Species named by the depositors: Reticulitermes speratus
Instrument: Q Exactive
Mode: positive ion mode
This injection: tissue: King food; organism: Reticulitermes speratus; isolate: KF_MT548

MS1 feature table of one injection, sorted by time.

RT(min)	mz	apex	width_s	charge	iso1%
27.42	488.3947	2.5e4	23	-	-
27.42	287.1651	2.5e4	7	-	-
27.42	264.8442	2.5e4	47	-	-
27.45	287.2738	2.7e4	26	-	-
27.47	357.2360	2.3e4	12	-	-
27.50	471.2873	2.4e4	41	-	-
27.53	238.9074	2.9e4	26	-	-
27.53	836.2386	2.3e4	51	-	-
27.53	266.2324	2.3e4	11	-	-
27.55	330.9152	7.4e4	6	-	-
27.55	364.9865	5.6e4	14	-	-
27.55	401.2618	4.9e4	6	-	-
27.55	226.0120	4.6e4	6	-	-
27.55	465.8038	4.5e4	6	-	-
27.55	332.2792	3.7e4	41	-	-
27.55	538.1436	2.9e4	22	-	-
27.55	287.1720	2.8e4	16	-	-
27.55	262.0691	2.6e4	26	-	-
27.55	453.7693	2.5e4	18	-	-
27.55	247.0864	2.1e4	66	-	-
27.57	222.1700	4.9e4	290	-	-
27.57	304.2873	2.8e4	41	-	-
27.60	499.2050	2.4e4	55	-	-
27.60	281.2473	2.1e4	21	-	-
27.66	374.3265	2.1e4	35	-	-
27.68	304.3125	8.0e4	25	-	-
27.71	287.2430	2.5e4	30	-	-
27.71	570.4579	2.3e4	28	-	-
27.74	304.1879	9.8e4	27	1	17
27.77	305.2686	3.4e4	16	-	-
27.77	437.7951	2.2e4	35	-	-
27.77	382.8387	2.1e4	13	-	-
27.77	452.3222	2.1e4	46	-	-
27.80	516.3372	6.5e4	12	1	32
27.80	335.8448	2.3e4	52	-	-
27.83	306.8933	2.3e4	23	-	-
27.85	401.2620	3.1e4	26	-	-
27.85	471.2874	2.6e4	15	-	-
27.88	304.2924	3.6e4	33	-	-
27.88	446.2913	2.4e4	37	-	-
27.88	438.3790	2.3e4	87	-	-
27.88	450.8265	2.1e4	25	-	-
27.90	423.7767	2.5e4	37	-	-
27.93	555.1273	5.3e4	8	1	38
27.93	305.2360	3.2e4	14	-	-
27.95	453.8086	4.9e4	10	-	-
27.95	393.0658	3.8e4	9	-	-
27.95	378.9780	3.7e4	10	-	-
27.95	515.1794	3.3e4	22	-	-
27.95	377.0188	2.6e4	7	-	-
27.95	441.8882	2.3e4	28	-	-
27.99	304.2819	3.8e4	26	-	-
27.99	494.8105	3.1e4	13	-	-
28.02	265.1324	2.6e4	99	-	-
28.02	340.8380	2.4e4	151	-	-
28.02	477.2233	2.2e4	47	-	-
28.05	763.2188	2.2e4	148	-	-
28.05	540.8058	2.1e4	32	-	-
28.08	448.1311	3.7e4	9	-	-
28.12	313.1434	3.6e4	22	-	-
28.14	701.3355	6.9e4	7	1	39
28.14	685.3613	4.6e4	11	-	-
28.14	372.8819	3.1e4	36	-	-
28.14	321.1669	2.3e4	86	-	-
28.14	284.2950	2.3e4	104	-	-
28.17	687.3587	2.1e4	11	-	-
28.19	836.2383	2.2e4	65	-	-
28.19	482.4054	2.1e4	24	-	-
28.22	435.3601	2.7e4	12	-	-
28.22	422.8036	2.2e4	95	-	-
28.22	698.2559	2.2e4	66	-	-
28.24	430.4045	3.5e4	9	-	-
28.24	908.2592	2.1e4	63	1	81
28.24	413.3778	2.1e4	6	-	-
28.26	304.2978	8.3e4	14	-	-
28.26	287.1650	2.5e4	34	-	-
28.29	533.3409	2.5e4	47	-	-
28.31	626.2351	2.3e4	20	-	-
28.31	287.2430	2.1e4	52	-	-
28.36	290.2307	2.2e4	76	-	-
28.39	287.1718	2.2e4	26	-	-
28.39	673.5278	2.2e4	6	-	-
28.42	288.9197	3.1e4	20	-	-
28.50	268.8546	1.1e5	9	-	-
28.50	304.8944	7.9e4	525	-	-
28.50	243.0427	5.9e4	9	-	-
28.50	694.4600	4.5e4	10	-	-
28.50	466.7998	4.0e4	9	-	-
28.50	421.8204	3.1e4	65	-	-
28.50	437.3024	2.3e4	14	-	-
28.50	335.2216	2.3e4	46	-	-
28.50	450.8259	2.1e4	20	-	-
28.53	304.1944	1.0e5	19	-	-
28.53	305.2689	3.4e4	56	-	-
28.53	276.8712	2.6e4	99	-	-
28.53	281.1657	2.3e4	16	-	-
28.53	389.1119	2.2e4	17	-	-
28.60	325.9820	2.6e4	166	-	-
28.60	299.9104	2.5e4	65	-	-
28.62	304.3219	3.2e4	42	-	-
